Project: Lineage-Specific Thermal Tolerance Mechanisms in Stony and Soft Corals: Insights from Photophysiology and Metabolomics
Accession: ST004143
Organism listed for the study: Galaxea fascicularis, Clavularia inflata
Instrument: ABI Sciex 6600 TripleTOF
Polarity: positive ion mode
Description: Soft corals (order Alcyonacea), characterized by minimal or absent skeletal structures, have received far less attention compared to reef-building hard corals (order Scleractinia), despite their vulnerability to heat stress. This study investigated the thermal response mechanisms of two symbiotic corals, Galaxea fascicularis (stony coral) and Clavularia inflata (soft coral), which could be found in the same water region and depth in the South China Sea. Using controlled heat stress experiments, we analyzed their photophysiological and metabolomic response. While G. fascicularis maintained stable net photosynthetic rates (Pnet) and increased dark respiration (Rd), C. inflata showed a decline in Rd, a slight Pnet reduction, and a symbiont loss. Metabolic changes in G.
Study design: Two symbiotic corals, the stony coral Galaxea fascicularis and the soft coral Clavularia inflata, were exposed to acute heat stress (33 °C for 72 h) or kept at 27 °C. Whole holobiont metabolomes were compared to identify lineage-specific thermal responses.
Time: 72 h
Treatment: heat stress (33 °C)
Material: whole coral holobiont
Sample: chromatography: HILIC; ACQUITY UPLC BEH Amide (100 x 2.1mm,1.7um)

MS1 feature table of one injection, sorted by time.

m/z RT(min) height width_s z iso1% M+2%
585.235 0.36 1.1e6 3 - - -
694.138 0.37 1.1e6 3 - - -
193.061 0.39 1.6e6 3 - - -
225.112 0.40 7.5e6 3 - - -
207.102 0.40 4.1e6 3 1 10 -
267.123 0.40 3.8e6 3 - - -
344.171 0.40 2.7e6 2 - - -
249.113 0.40 1.4e6 3 - - -
629.348 0.40 9.3e5 7 1 42 -
574.345 0.41 1.6e6 3 - - -
521.326 0.41 9.1e5 3 - - -
494.388 0.42 3.4e6 3 1 30 -
222.973 0.42 3.3e6 5 - - -
397.404 0.42 1.9e6 3 - - -
208.957 0.42 1.5e6 5 - - -
477.361 0.42 1.4e6 3 - - -
419.386 0.42 1.2e6 3 - - -
499.343 0.42 1.1e6 3 - - -
504.206 0.44 1.5e6 4 - - -
247.968 0.44 1.1e6 5 - - -
393.352 0.45 2.3e6 3 - - -
367.336 0.45 2.2e6 3 - - -
379.336 0.45 1.9e6 3 1 39 -
395.368 0.45 1.9e6 3 - - -
432.177 0.46 6.1e6 3 - - -
408.177 0.50 9.9e6 3 - - -
685.437 0.51 1.3e7 3 - - -
661.541 0.51 1.2e7 3 - - -
286.225 0.51 6.0e6 11 - - -
237.185 0.51 5.7e6 3 - - -
447.383 0.52 1.2e7 2 - - -
229.195 0.52 1.1e7 3 - - -
437.342 0.52 1.1e7 3 - - -
645.451 0.52 8.9e6 3 - - -
343.227 0.52 8.6e6 5 - - -
445.368 0.52 7.4e6 3 - - -
189.164 0.52 7.3e6 5 - - -
327.232 0.52 6.7e6 6 - - -
325.217 0.52 6.5e6 3 - - -
347.222 0.52 6.1e6 5 - - -
611.337 0.52 5.9e6 7 - - -
315.232 0.52 3.9e6 3 - - -
191.180 0.52 3.1e6 4 - - -
81.070 0.54 1.2e7 9 - - -
577.389 0.54 1.1e7 3 - - -
427.358 0.54 1.1e7 3 - - -
135.117 0.54 1.1e7 9 - - -
341.212 0.54 9.3e6 3 - - -
271.206 0.54 9.2e6 7 - - -
471.363 0.54 9.1e6 3 - - -
149.133 0.54 8.9e6 4 - - -
205.195 0.54 8.8e6 3 - - -
576.379 0.54 8.4e6 3 - - -
217.159 0.54 7.3e6 10 - - -
356.222 0.54 7.1e6 3 - - -
625.426 0.54 7.0e6 3 - - -
487.358 0.54 6.6e6 3 - - -
337.216 0.54 6.3e6 3 - - -
603.440 0.54 6.0e6 6 - - -
215.180 0.54 5.7e6 11 - - -
177.164 0.54 5.6e6 7 - - -
339.232 0.54 5.5e6 5 - - -
481.348 0.54 5.5e6 3 - - -
221.190 0.54 4.5e6 5 - - -
367.226 0.54 3.9e6 3 - - -
328.264 0.55 1.3e7 3 - - -
543.240 0.55 1.2e7 3 - - -
633.379 0.55 1.1e7 2 - - -
329.248 0.55 1.0e7 6 - - -
311.201 0.55 9.2e6 7 - - -
593.385 0.55 8.9e6 3 - - -
213.164 0.55 8.6e6 7 - - -
643.433 0.55 8.3e6 6 - - -
313.216 0.55 7.4e6 4 - - -
225.128 0.55 5.7e6 8 - - -
591.261 0.55 4.7e6 3 - - -
419.295 0.55 4.7e6 6 - - -
629.225 0.55 4.6e6 5 - - -
243.174 0.55 4.6e6 10 - - -
258.185 0.55 4.5e6 7 - - -
207.174 0.55 4.0e6 5 - - -
243.211 0.55 3.1e6 5 - - -
407.295 0.55 2.8e6 3 - - -
175.148 0.56 1.2e7 10 - - -
437.305 0.56 1.1e7 3 - - -
547.394 0.56 9.8e6 3 - - -
273.185 0.56 9.0e6 7 - - -
372.217 0.56 6.6e6 5 - - -
128.062 0.56 6.3e6 8 - - -
335.237 0.56 5.3e6 5 - - -
489.337 0.56 5.1e6 3 - - -
213.091 0.57 1.2e7 3 - - -
253.159 0.57 1.2e7 4 - - -
163.076 0.57 1.2e7 3 - - -
213.128 0.57 1.1e7 6 - - -
237.128 0.57 1.1e7 3 - - -
269.154 0.57 1.0e7 4 - - -
179.086 0.57 9.9e6 5 - - -
257.154 0.57 9.7e6 5 - - -
177.091 0.57 9.6e6 5 - - -
237.164 0.57 9.0e6 6 - - -
153.070 0.57 9.0e6 5 - - -
659.429 0.57 8.9e6 4 - - -
227.143 0.57 8.9e6 5 - - -
201.127 0.57 7.9e6 9 - - -
771.408 0.57 7.8e6 3 - - -
193.101 0.57 7.8e6 5 - - -
221.133 0.57 7.8e6 7 - - -
129.070 0.57 7.6e6 6 - - -
255.174 0.57 7.6e6 9 - - -
183.081 0.57 6.8e6 4 - - -
147.081 0.57 6.8e6 5 - - -
418.259 0.57 6.7e6 6 - - -
171.081 0.57 6.7e6 5 - - -
152.062 0.57 6.1e6 4 - - -
115.054 0.57 5.9e6 8 - - -
623.410 0.57 5.8e6 5 - - -
141.070 0.57 5.8e6 5 - - -
142.078 0.57 5.7e6 5 - - -
229.159 0.57 4.8e6 9 - - -
197.096 0.57 4.7e6 3 - - -
295.169 0.58 1.3e7 7 - - -
360.254 0.58 1.3e7 4 - - -
187.112 0.58 1.2e7 5 - - -
766.452 0.58 1.1e7 3 - - -
199.112 0.58 1.1e7 5 - - -
143.086 0.58 1.1e7 5 - - -
161.096 0.58 9.8e6 6 - - -
211.112 0.58 9.8e6 5 - - -
175.112 0.58 9.4e6 9 - - -
185.096 0.58 9.2e6 5 - - -
235.148 0.58 7.8e6 7 - - -
168.081 0.58 7.5e6 10 - - -
93.070 0.58 7.3e6 9 - - -
471.310 0.58 6.7e6 6 - - -
159.081 0.58 6.6e6 8 - - -
239.143 0.58 5.9e6 6 - - -
156.093 0.58 5.9e6 7 - - -
151.075 0.58 5.7e6 7 - - -
331.191 0.58 5.5e6 7 - - -
329.212 0.58 5.2e6 10 - - -
332.222 0.58 5.1e6 4 - - -
165.127 0.58 4.9e6 5 - - -
435.290 0.58 4.3e6 4 - - -
170.109 0.58 4.0e6 3 - - -
289.180 0.58 2.7e6 4 - - -
433.271 0.59 1.2e7 5 - - -
657.415 0.59 9.6e6 5 - - -
215.143 0.59 8.9e6 9 - - -
256.264 0.59 8.3e6 3 - - -
340.227 0.59 8.2e6 5 - - -
658.421 0.59 7.7e6 3 - - -
298.274 0.59 7.3e6 3 - - -
596.411 0.59 7.0e6 5 - - -
249.164 0.59 6.7e6 7 - - -
177.128 0.59 4.9e6 10 - - -
639.405 0.59 4.9e6 5 - - -
295.206 0.59 4.4e6 5 - - -
342.243 0.59 4.4e6 10 - - -
409.311 0.59 4.1e6 3 - - -
207.138 0.59 3.6e6 6 - - -
640.411 0.59 3.5e6 3 - - -
283.169 0.59 3.3e6 6 - - -
123.081 0.59 3.1e6 6 - - -
163.112 0.60 1.3e7 9 - - -
580.389 0.60 1.1e7 3 - - -
380.258 0.60 1.1e7 3 - - -
265.195 0.60 9.2e6 7 - - -
263.180 0.60 9.1e6 9 - - -
373.253 0.60 8.9e6 5 - - -
455.336 0.60 8.6e6 3 - - -
207.117 0.60 8.3e6 7 - - -
361.254 0.60 8.1e6 5 - - -
391.263 0.60 7.8e6 6 - - -
285.185 0.60 7.5e6 8 - - -
221.154 0.60 7.4e6 5 - - -
267.174 0.60 7.1e6 6 - - -
247.169 0.60 7.0e6 5 - - -
417.279 0.60 6.9e6 7 - - -
645.341 0.60 6.5e6 5 - - -
233.154 0.60 6.4e6 10 - - -
320.257 0.60 6.1e6 5 - - -
468.406 0.60 6.0e6 3 - - -
298.217 0.60 5.1e6 6 - - -
365.247 0.60 5.0e6 7 - - -
123.117 0.60 5.0e6 10 - - -
377.249 0.60 4.8e6 9 - - -
569.401 0.60 4.8e6 3 - - -
275.180 0.60 4.7e6 5 - - -
247.148 0.60 4.6e6 5 - - -
398.268 0.60 4.5e6 3 - - -
277.195 0.60 4.4e6 4 - - -
293.190 0.60 4.3e6 3 - - -
205.159 0.60 4.3e6 7 - - -
399.269 0.60 4.2e6 5 - - -
307.206 0.60 4.2e6 3 - - -
333.221 0.60 4.2e6 5 - - -
257.227 0.60 3.5e6 7 - - -
273.164 0.60 3.4e6 5 - - -
95.049 0.61 8.6e6 4 - - -
